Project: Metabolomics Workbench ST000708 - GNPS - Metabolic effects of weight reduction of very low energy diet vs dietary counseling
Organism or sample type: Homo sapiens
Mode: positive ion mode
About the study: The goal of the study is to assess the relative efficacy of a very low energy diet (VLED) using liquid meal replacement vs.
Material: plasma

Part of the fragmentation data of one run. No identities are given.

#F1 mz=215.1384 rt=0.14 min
m=215.141 i=532, m=174.004 i=147, m=173.128 i=999, m=172.937 i=147, m=154.976 i=938, m=154.933 i=476, m=131.083 i=719, m=128.094 i=253, m=113.988 i=119, m=113.965 i=119, m=113.952 i=636, m=112.923 i=779, m=89.036 i=470, m=71.942 i=142

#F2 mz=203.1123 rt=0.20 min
m=186.105 i=80, m=162.000 i=53, m=161.960 i=107, m=161.087 i=96, m=143.049 i=985, m=143.026 i=65, m=143.013 i=221, m=141.067 i=60, m=128.948 i=72, m=102.089 i=492, m=101.946 i=204, m=101.005 i=794, m=82.995 i=999, m=60.044 i=186

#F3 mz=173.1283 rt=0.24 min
m=154.970 i=119, m=154.925 i=238, m=131.075 i=999, m=113.945 i=153, m=112.918 i=489, m=89.031 i=528, m=86.056 i=48

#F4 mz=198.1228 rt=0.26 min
m=181.116 i=148, m=181.070 i=81, m=170.068 i=88, m=170.050 i=65, m=157.012 i=227, m=156.107 i=98, m=156.071 i=999, m=156.036 i=89, m=139.082 i=75, m=127.082 i=152, m=114.025 i=847, m=113.030 i=91, m=98.973 i=329, m=85.037 i=197

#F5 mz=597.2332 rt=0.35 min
m=597.235 i=273, m=515.006 i=527, m=433.006 i=665, m=350.997 i=82, m=268.997 i=999, m=186.995 i=410, m=104.992 i=43

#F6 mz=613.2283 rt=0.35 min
m=613.228 i=225, m=530.982 i=537, m=515.002 i=108, m=448.976 i=968, m=433.006 i=157, m=366.970 i=112, m=284.971 i=999, m=268.998 i=252, m=202.968 i=348, m=186.994 i=102, m=120.965 i=71

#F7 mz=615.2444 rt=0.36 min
m=615.242 i=999, m=597.232 i=369, m=555.213 i=38, m=532.989 i=55, m=524.205 i=156, m=450.977 i=75, m=315.134 i=89, m=301.122 i=50, m=299.137 i=37, m=297.123 i=55, m=287.142 i=32, m=286.968 i=62, m=284.972 i=37, m=283.117 i=26

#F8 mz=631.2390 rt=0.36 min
m=631.237 i=999, m=613.239 i=77, m=613.224 i=88, m=548.940 i=110, m=532.990 i=85, m=513.212 i=81, m=466.947 i=350, m=449.002 i=111, m=315.098 i=72, m=302.945 i=157, m=299.138 i=288, m=286.969 i=95, m=284.969 i=155, m=220.940 i=109

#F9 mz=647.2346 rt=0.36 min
m=629.202 i=399, m=564.924 i=811, m=548.965 i=366, m=548.936 i=466, m=482.924 i=999, m=466.952 i=743, m=384.959 i=429, m=302.957 i=415, m=300.943 i=651, m=294.875 i=410, m=284.970 i=487, m=218.939 i=467, m=138.937 i=439, m=136.939 i=439

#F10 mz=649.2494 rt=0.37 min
m=649.247 i=999, m=632.246 i=115, m=631.292 i=76, m=631.250 i=191, m=551.211 i=179, m=531.219 i=131, m=491.040 i=67, m=469.179 i=66, m=469.069 i=82, m=414.894 i=62, m=341.109 i=84, m=299.145 i=167, m=294.873 i=65, m=292.883 i=250

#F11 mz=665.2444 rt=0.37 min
m=665.243 i=999, m=647.231 i=440, m=629.209 i=217, m=567.070 i=165, m=529.208 i=592, m=485.065 i=178, m=443.144 i=231, m=333.100 i=179, m=316.922 i=205, m=315.136 i=410, m=292.879 i=214, m=234.919 i=186, m=136.938 i=216, m=112.897 i=159

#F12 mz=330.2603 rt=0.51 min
m=330.264 i=226, m=313.240 i=185, m=313.196 i=70, m=313.144 i=686, m=295.226 i=271, m=295.200 i=68, m=277.219 i=340, m=254.018 i=95, m=239.074 i=92, m=205.086 i=374, m=149.129 i=73, m=149.022 i=999, m=98.986 i=79, m=91.054 i=582

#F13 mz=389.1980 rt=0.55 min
m=372.316 i=100, m=344.986 i=145, m=331.043 i=71, m=329.117 i=94, m=300.995 i=113, m=283.102 i=87, m=278.008 i=173, m=269.116 i=85, m=259.185 i=63, m=123.070 i=58, m=121.063 i=114, m=107.077 i=148, m=106.073 i=437, m=105.070 i=999

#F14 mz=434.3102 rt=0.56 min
m=434.313 i=999, m=417.252 i=45, m=417.214 i=856, m=374.158 i=38, m=373.998 i=63, m=283.151 i=38, m=281.140 i=71, m=136.083 i=63, m=135.079 i=93, m=120.088 i=186, m=119.087 i=230, m=107.084 i=39, m=59.062 i=56

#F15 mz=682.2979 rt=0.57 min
m=682.296 i=999, m=296.122 i=196, m=134.097 i=31

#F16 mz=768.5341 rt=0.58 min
m=768.528 i=222, m=751.510 i=94, m=393.285 i=540, m=376.259 i=999

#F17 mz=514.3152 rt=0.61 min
m=514.314 i=999, m=512.669 i=8, m=497.385 i=11, m=497.349 i=27, m=454.249 i=7, m=454.154 i=29, m=454.108 i=15, m=425.122 i=32, m=415.212 i=153, m=281.141 i=9, m=135.083 i=16, m=119.085 i=47, m=100.114 i=117, m=83.102 i=9

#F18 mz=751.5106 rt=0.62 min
m=751.512 i=312, m=437.188 i=104, m=376.256 i=999

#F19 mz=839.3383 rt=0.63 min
m=464.365 i=599, m=463.362 i=546, m=453.166 i=999, m=425.140 i=247

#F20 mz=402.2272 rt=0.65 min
m=402.225 i=914, m=385.212 i=121, m=385.184 i=49, m=384.968 i=97, m=367.179 i=71, m=342.117 i=92, m=342.059 i=92, m=341.969 i=69, m=341.962 i=114, m=317.201 i=66, m=257.000 i=79, m=247.094 i=78, m=217.107 i=55, m=88.113 i=999

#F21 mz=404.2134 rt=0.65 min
m=404.215 i=105, m=387.191 i=999, m=331.129 i=629, m=275.066 i=67, m=175.014 i=164

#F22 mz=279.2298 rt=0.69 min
m=279.231 i=120, m=219.089 i=224, m=219.053 i=250, m=205.084 i=61, m=201.044 i=310, m=159.032 i=815, m=158.995 i=415, m=149.023 i=558, m=98.976 i=999

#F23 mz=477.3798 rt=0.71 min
m=477.380 i=999, m=475.861 i=13, m=460.309 i=25, m=459.345 i=18, m=421.122 i=65, m=393.083 i=23, m=102.129 i=246, m=88.111 i=16, m=60.085 i=19

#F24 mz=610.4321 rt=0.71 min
m=610.424 i=303, m=566.859 i=106, m=355.074 i=372, m=266.992 i=91, m=235.180 i=999, m=221.086 i=66

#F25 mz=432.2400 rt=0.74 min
m=415.211 i=999, m=387.193 i=593, m=331.132 i=490, m=281.137 i=88, m=275.066 i=42, m=175.014 i=93, m=135.080 i=191, m=119.086 i=485

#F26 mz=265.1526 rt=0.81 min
m=265.155 i=999, m=220.175 i=538, m=219.130 i=129, m=204.935 i=166, m=182.129 i=78, m=181.096 i=78, m=181.063 i=234, m=178.074 i=155, m=149.148 i=106, m=149.025 i=248, m=145.051 i=297, m=145.015 i=105, m=131.086 i=133, m=103.004 i=118

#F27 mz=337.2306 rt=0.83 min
m=337.232 i=999, m=319.208 i=55, m=278.165 i=16, m=277.012 i=20, m=254.148 i=26, m=236.137 i=50, m=235.154 i=26, m=216.950 i=193, m=214.990 i=36, m=214.948 i=18, m=195.085 i=31, m=165.102 i=31, m=157.024 i=24, m=134.041 i=24

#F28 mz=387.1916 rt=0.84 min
m=387.194 i=999, m=370.184 i=242, m=331.130 i=727, m=327.078 i=242, m=314.126 i=214, m=313.127 i=68, m=275.069 i=90, m=257.058 i=57, m=231.074 i=50, m=227.047 i=31, m=175.014 i=244, m=173.128 i=74, m=105.071 i=50

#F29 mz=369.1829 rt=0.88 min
m=351.319 i=284, m=350.927 i=41, m=313.118 i=999, m=309.169 i=119, m=308.996 i=106, m=279.010 i=177, m=257.056 i=132, m=226.079 i=44, m=175.013 i=80, m=155.080 i=46, m=83.049 i=90

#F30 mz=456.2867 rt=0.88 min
m=439.353 i=244, m=439.334 i=999, m=439.174 i=146, m=421.346 i=143, m=421.332 i=823, m=403.319 i=840, m=396.288 i=185, m=396.195 i=185, m=396.032 i=416, m=385.318 i=228, m=375.320 i=180, m=303.230 i=162, m=279.232 i=204, m=88.113 i=295
